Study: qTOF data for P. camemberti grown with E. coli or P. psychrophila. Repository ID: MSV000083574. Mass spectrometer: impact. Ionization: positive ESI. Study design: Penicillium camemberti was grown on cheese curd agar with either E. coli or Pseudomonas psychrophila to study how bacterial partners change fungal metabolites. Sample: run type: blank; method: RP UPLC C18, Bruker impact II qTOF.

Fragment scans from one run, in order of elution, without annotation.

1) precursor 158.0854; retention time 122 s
<peak_mz>63.001 72.977 76.933 84.936 89.059 89.941 96.971 97.968 97.978 99.947 101.023 102.091 103.941 106.992 112.954 113.964 113.984 114.010 114.970 115.952 115.976 116.975 117.933 117.979 125.001 128.949 131.973 132.944 134.986 135.943 139.961 140.938 140.984 141.957 158.086</peak_mz>
<y>3.1 3.8 4.3 3.2 3.5 5.5 2.7 24.2 8.1 4.0 3.4 4.7 2.1 89.6 2.3 16.5 5.0 4.4 3.1 2.5 3.1 100.0 8.2 4.3 18.8 38.5 4.6 7.7 14.8 13.7 4.3 4.7 3.5 28.6 14.8</y>

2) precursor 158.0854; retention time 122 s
<peak_mz>55.935 56.941 60.987 70.943 71.927 72.936 78.997 100.943 116.055 128.063</peak_mz>
<y>10.8 7.2 25.3 6.1 21.7 100.0 10.3 7.2 5.0 8.3</y>

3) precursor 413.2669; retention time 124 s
<peak_mz>133.083 147.062 178.897 279.067 279.119 280.037 280.098 309.178 311.189 351.175 351.795 351.864 353.258 353.690 354.848 357.186 368.938 370.237 370.281 371.266 373.156 377.885 378.188 388.264 391.208 392.951 396.258 397.197 399.348 404.218 405.887 411.229 411.254 411.296 411.478 413.266</peak_mz>
<y>5.5 8.6 6.7 6.7 5.5 6.7 5.3 7.8 7.6 6.3 5.7 6.1 6.1 5.5 5.3 5.7 6.9 5.9 5.7 5.3 7.6 4.9 5.7 4.9 6.5 8.8 4.9 6.7 8.0 5.7 6.1 5.5 10.2 8.4 6.9 100.0</y>

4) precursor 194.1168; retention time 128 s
<peak_mz>88.037 123.949 126.970 128.945 131.001 135.043 135.083 136.928 136.965 146.986 150.934 151.939 152.939 153.960 154.966 157.987 159.964 164.969 166.864 169.960 173.976 178.918 189.044 194.116</peak_mz>
<y>6.7 11.3 5.1 11.3 7.8 14.7 7.8 4.8 6.7 5.5 3.7 6.2 2.8 6.0 14.3 7.4 4.1 4.8 4.6 7.4 8.7 6.4 4.4 100.0</y>

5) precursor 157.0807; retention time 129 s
<peak_mz>55.938 63.002 72.985 78.996 83.083 98.972 99.001 104.014 106.991 107.119 107.949 107.994 110.952 111.079 111.116 112.975 113.962 116.975 117.068 117.934 125.002 125.018 128.021 128.949 129.070 129.092 132.957 132.978 133.952 134.986 135.946 139.960 150.955 153.001 153.956 157.082</peak_mz>
<y>7.2 5.4 11.6 4.8 3.6 4.0 10.1 4.8 91.1 4.5 7.6 8.8 3.5 3.6 5.2 4.5 7.9 100.0 3.9 12.1 16.0 3.9 4.8 40.6 4.9 4.8 3.9 5.0 4.1 4.1 10.7 7.1 4.5 4.4 4.5 86.2</y>

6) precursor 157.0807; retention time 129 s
<peak_mz>53.939 60.986 68.935 70.943 71.927 72.936 78.999 98.948 100.946 123.895</peak_mz>
<y>10.1 45.3 13.2 18.2 22.6 100.0 25.8 12.6 10.7 22.0</y>

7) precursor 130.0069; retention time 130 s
<peak_mz>71.058 72.940 78.995 86.018 86.095 88.015 88.950 88.982 90.903 102.011 112.951 113.099 113.963 117.959 118.973 130.010</peak_mz>
<y>18.9 13.8 73.6 46.5 100.0 12.0 23.3 30.2 15.7 52.8 8.8 19.5 28.9 12.6 25.1 8.2</y>

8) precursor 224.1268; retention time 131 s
<peak_mz>77.037 98.988 105.030 109.106 111.982 119.046 125.018 137.057 146.994 149.023 159.968 161.007 161.939 163.021 163.111 163.983 164.869 167.031 178.121 181.926 181.991 182.902 183.908 183.987 184.962 194.124 195.042 195.067 199.999 200.968 204.903 209.150 220.017 222.112 222.151 224.126</peak_mz>
<y>7.5 8.8 4.0 3.3 5.3 13.8 5.1 3.5 3.3 5.1 5.5 9.9 5.1 5.1 5.1 7.7 6.4 9.0 40.2 3.3 8.8 5.3 4.2 6.2 4.8 6.6 3.7 8.6 5.1 6.6 5.7 4.2 5.1 81.3 4.8 100.0</y>

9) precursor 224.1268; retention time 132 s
<peak_mz>55.933 59.069 63.002 64.026 65.033 70.957 77.037 78.046 78.981 81.962 84.959 89.040 89.972 90.045 91.053 91.925 93.070 95.046 102.953 118.908 132.903 140.959 144.958 156.970</peak_mz>
<y>26.9 16.9 6.8 5.9 12.8 12.8 39.3 18.7 6.8 10.0 8.2 28.8 6.4 52.1 100.0 5.0 18.3 16.0 21.5 11.9 8.7 11.0 7.3 8.7</y>

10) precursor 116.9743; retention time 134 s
<peak_mz>72.084 74.952 75.025 88.073 89.938 90.901 100.932</peak_mz>
<y>94.1 35.3 100.0 47.1 67.6 73.5 82.4</y>

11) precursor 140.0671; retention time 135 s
<peak_mz>56.964 67.938 69.069 72.939 80.991 82.030 93.068 95.093 95.974 96.080 97.968 99.933 100.932 102.947 109.961 111.969 112.075 113.958 114.094 114.969 115.978 121.062 121.970 124.039 125.935 126.971 128.939 128.960 131.976 136.951 140.067</peak_mz>
<y>6.6 2.9 4.8 12.5 7.2 9.0 7.7 10.3 7.2 7.4 100.0 6.1 11.1 6.1 9.8 8.2 14.3 9.0 7.2 6.4 9.3 8.2 9.3 7.4 6.6 7.7 11.1 9.6 5.3 5.3 31.0</y>

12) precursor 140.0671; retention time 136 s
<peak_mz>55.934 57.938 67.935 71.930 72.936 100.945 115.928</peak_mz>
<y>15.7 11.0 100.0 11.0 48.3 12.8 15.1</y>
